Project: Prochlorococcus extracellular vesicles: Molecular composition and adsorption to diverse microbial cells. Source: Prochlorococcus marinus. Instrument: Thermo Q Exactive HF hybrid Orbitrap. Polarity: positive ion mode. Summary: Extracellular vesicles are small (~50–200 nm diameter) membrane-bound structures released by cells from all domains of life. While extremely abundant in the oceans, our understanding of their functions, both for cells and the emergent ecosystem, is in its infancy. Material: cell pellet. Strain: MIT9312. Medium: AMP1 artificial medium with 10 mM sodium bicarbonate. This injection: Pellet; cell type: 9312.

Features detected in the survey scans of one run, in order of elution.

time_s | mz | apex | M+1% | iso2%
451 | 268.079 | 7.0e4 | - | -
451 | 124.051 | 6.2e4 | - | -
452 | 144.113 | 1.4e5 | - | -
452 | 219.124 | 6.6e4 | - | -
452 | 183.088 | 6.6e4 | - | -
452 | 183.113 | 6.4e4 | - | -
452 | 154.061 | 6.1e4 | - | -
453 | 155.093 | 1.5e5 | - | -
453 | 140.681 | 8.0e4 | - | -
453 | 141.547 | 7.5e4 | - | -
455 | 367.094 | 2.8e5 | - | -
455 | 207.124 | 8.7e4 | - | -
455 | 194.104 | 8.7e4 | - | -
455 | 211.119 | 6.7e4 | - | -
455 | 200.093 | 6.1e4 | - | -
456 | 130.098 | 2.2e5 | - | -
456 | 181.108 | 2.1e5 | - | -
456 | 124.898 | 8.0e4 | - | -
456 | 156.113 | 7.5e4 | - | -
457 | 140.045 | 3.3e5 | - | -
457 | 183.064 | 1.1e5 | - | -
457 | 204.124 | 8.0e4 | - | -
457 | 126.896 | 7.2e4 | - | -
458 | 137.082 | 5.3e5 | - | -
458 | 166.098 | 2.7e5 | - | -
458 | 463.163 | 2.0e5 | - | -
458 | 204.049 | 1.4e5 | - | -
458 | 184.108 | 1.0e5 | - | -
458 | 95.025 | 9.8e4 | - | -
458 | 195.088 | 7.7e4 | - | -
458 | 141.030 | 7.7e4 | - | -
458 | 337.983 | 5.8e4 | - | -
459 | 327.073 | 3.8e5 | - | -
459 | 164.093 | 2.8e5 | - | -
459 | 153.064 | 7.1e4 | - | -
459 | 137.090 | 7.0e4 | - | -
459 | 267.045 | 5.8e4 | - | -
460 | 113.035 | 1.0e5 | - | -
462 | 227.980 | 1.7e5 | - | -
462 | 225.982 | 1.4e5 | - | -
462 | 96.064 | 9.6e4 | - | -
463 | 162.103 | 1.4e5 | - | -
463 | 336.326 | 5.9e4 | - | -
467 | 152.118 | 7.6e4 | - | -
467 | 140.093 | 5.7e4 | - | -
468 | 178.098 | 1.0e5 | - | -
468 | 257.074 | 1.2e5 | - | -
470 | 175.098 | 3.2e5 | - | -
470 | 156.077 | 1.6e5 | - | -
470 | 191.093 | 1.5e5 | - | -
470 | 127.098 | 1.4e5 | - | -
470 | 270.279 | 1.0e5 | - | -
470 | 152.093 | 8.0e4 | - | -
470 | 120.091 | 7.9e4 | - | -
470 | 532.203 | 7.3e4 | - | -
470 | 257.150 | 6.7e4 | - | -
470 | 194.128 | 6.4e4 | - | -
471 | 138.078 | 1.2e5 | - | -
471 | 137.107 | 6.9e4 | - | -
471 | 134.103 | 6.5e4 | - | -
472 | 219.134 | 1.3e5 | - | -
473 | 86.097 | 4.7e5 | - | -
473 | 113.046 | 2.4e5 | - | -
473 | 192.124 | 7.0e4 | - | -
473 | 164.118 | 6.7e4 | - | -
474 | 158.093 | 1.2e5 | - | -
474 | 155.129 | 1.1e5 | - | -
474 | 291.069 | 6.2e4 | - | -
475 | 137.046 | 8.2e4 | - | -
476 | 136.051 | 2.0e5 | - | -
476 | 194.048 | 7.0e4 | - | -
476 | 252.144 | 6.8e4 | - | -
476 | 107.050 | 6.2e4 | - | -
477 | 152.057 | 1.3e5 | - | -
477 | 129.077 | 1.0e5 | - | -
478 | 150.058 | 4.9e5 | - | -
478 | 87.094 | 2.9e5 | - | -
478 | 133.032 | 1.2e5 | - | -
478 | 352.201 | 6.9e4 | - | -
479 | 91.095 | 6.1e4 | - | -
479 | 111.079 | 5.9e4 | - | -
479 | 189.062 | 5.7e4 | - | -
480 | 217.155 | 3.4e5 | - | -
480 | 103.098 | 1.2e5 | - | -
481 | 125.082 | 6.0e5 | - | -
481 | 176.139 | 9.9e4 | - | -
481 | 151.061 | 8.2e4 | - | -
483 | 87.056 | 4.9e5 | - | -
483 | 150.103 | 3.4e5 | - | -
483 | 99.092 | 2.5e5 | - | -
483 | 99.067 | 1.7e5 | - | -
483 | 86.080 | 8.5e4 | - | -
483 | 183.160 | 7.7e4 | - | -
483 | 120.102 | 6.0e4 | - | -
484 | 449.147 | 5.1e5 | 11 | -
484 | 134.071 | 2.1e5 | - | -
484 | 217.119 | 7.9e4 | - | -
484 | 588.456 | 6.6e4 | - | -
485 | 202.109 | 1.9e5 | - | -
485 | 169.072 | 7.7e4 | - | -
485 | 273.148 | 6.5e4 | - | -
485 | 213.123 | 6.3e4 | - | -
486 | 165.062 | 2.4e5 | - | -
486 | 105.074 | 1.5e5 | - | -
486 | 141.077 | 1.3e5 | - | -
487 | 139.050 | 2.1e5 | - | -
487 | 479.188 | 1.8e5 | - | -
487 | 164.082 | 1.4e5 | - | -
487 | 105.066 | 9.0e4 | - | -
487 | 143.067 | 7.6e4 | - | -
487 | 166.108 | 6.8e4 | - | -
488 | 209.052 | 2.0e5 | - | -
488 | 207.059 | 8.0e4 | - | -
489 | 275.091 | 3.6e5 | - | -
489 | 178.072 | 2.5e5 | - | -
489 | 354.337 | 6.2e4 | - | -
490 | 126.077 | 8.7e4 | - | -
490 | 212.033 | 6.7e4 | - | -
491 | 92.037 | 6.6e4 | - | -
491 | 97.992 | 6.2e4 | - | -
492 | 137.071 | 1.0e5 | - | -
492 | 165.051 | 9.9e4 | - | -
492 | 140.118 | 5.9e4 | - | -
493 | 113.091 | 3.6e5 | - | -
493 | 176.093 | 2.6e5 | - | -
493 | 156.042 | 1.8e5 | - | -
493 | 163.033 | 1.8e5 | - | -
493 | 186.944 | 1.3e5 | - | -
493 | 145.076 | 1.2e5 | - | -
493 | 120.973 | 1.1e5 | - | -
493 | 154.990 | 9.0e4 | - | -
493 | 206.025 | 7.4e4 | - | -
493 | 333.081 | 5.8e4 | - | -
494 | 124.041 | 3.9e5 | - | -
494 | 114.103 | 1.2e5 | - | -
494 | 171.088 | 6.3e4 | - | -
494 | 147.055 | 5.9e4 | - | -
495 | 274.057 | 1.9e5 | - | -
495 | 221.023 | 1.2e5 | - | -
495 | 183.029 | 1.0e5 | - | -
495 | 206.100 | 8.6e4 | - | -
495 | 144.081 | 7.2e4 | - | -
496 | 122.007 | 1.8e5 | - | -
496 | 166.083 | 1.2e5 | - | -
496 | 161.999 | 7.5e4 | - | -
496 | 156.991 | 6.7e4 | - | -
496 | 159.092 | 6.4e4 | - | -
496 | 276.093 | 5.8e4 | - | -
497 | 179.054 | 1.7e5 | - | -
497 | 82.014 | 1.0e5 | - | -
497 | 168.025 | 6.1e4 | - | -
498 | 181.031 | 2.9e5 | - | -
498 | 219.989 | 1.1e5 | - | -
499 | 180.044 | 5.1e5 | - | -
499 | 192.062 | 3.9e5 | - | -
499 | 141.051 | 3.7e5 | - | -
499 | 182.077 | 1.9e5 | - | -
499 | 199.041 | 1.7e5 | - | -
499 | 159.076 | 1.4e5 | - | -
499 | 191.089 | 1.2e5 | - | -
499 | 277.088 | 7.5e4 | - | -
499 | 225.021 | 6.3e4 | - | -
500 | 208.116 | 1.5e5 | - | -
501 | 146.060 | 1.5e5 | - | -
501 | 146.093 | 8.4e4 | - | -
501 | 143.048 | 6.3e4 | - | -
501 | 239.021 | 6.2e4 | - | -
501 | 114.055 | 5.9e4 | - | -
502 | 180.999 | 6.5e4 | - | -
503 | 123.067 | 2.2e5 | - | -
503 | 157.108 | 1.9e5 | - | -
503 | 84.056 | 1.4e5 | - | -
503 | 153.033 | 7.0e4 | - | -
503 | 98.097 | 6.9e4 | - | -
504 | 151.035 | 4.8e5 | - | -
504 | 240.023 | 9.6e4 | - | -
504 | 107.061 | 7.9e4 | - | -
505 | 294.032 | 6.9e4 | - | -
505 | 201.087 | 6.5e4 | - | -
506 | 235.143 | 1.6e5 | - | -
506 | 292.035 | 1.2e5 | - | -
506 | 201.039 | 1.2e5 | - | -
507 | 147.076 | 1.0e5 | - | -
507 | 126.077 | 8.6e4 | - | -
507 | 236.128 | 6.0e4 | - | -
508 | 317.196 | 2.3e5 | - | -
508 | 155.154 | 1.1e5 | - | -
508 | 138.055 | 8.2e4 | - | -
508 | 263.074 | 5.8e4 | - | -
509 | 266.075 | 2.3e5 | - | -
509 | 177.965 | 9.3e4 | - | -
509 | 152.036 | 6.6e4 | - | -
509 | 231.116 | 6.4e4 | - | -
510 | 393.155 | 8.2e4 | - | -
511 | 180.051 | 1.6e5 | - | -
511 | 276.196 | 1.3e5 | - | -
511 | 303.022 | 1.2e5 | - | -
511 | 319.194 | 8.7e4 | - | -
511 | 336.040 | 6.2e4 | - | -
512 | 262.008 | 1.8e5 | - | -
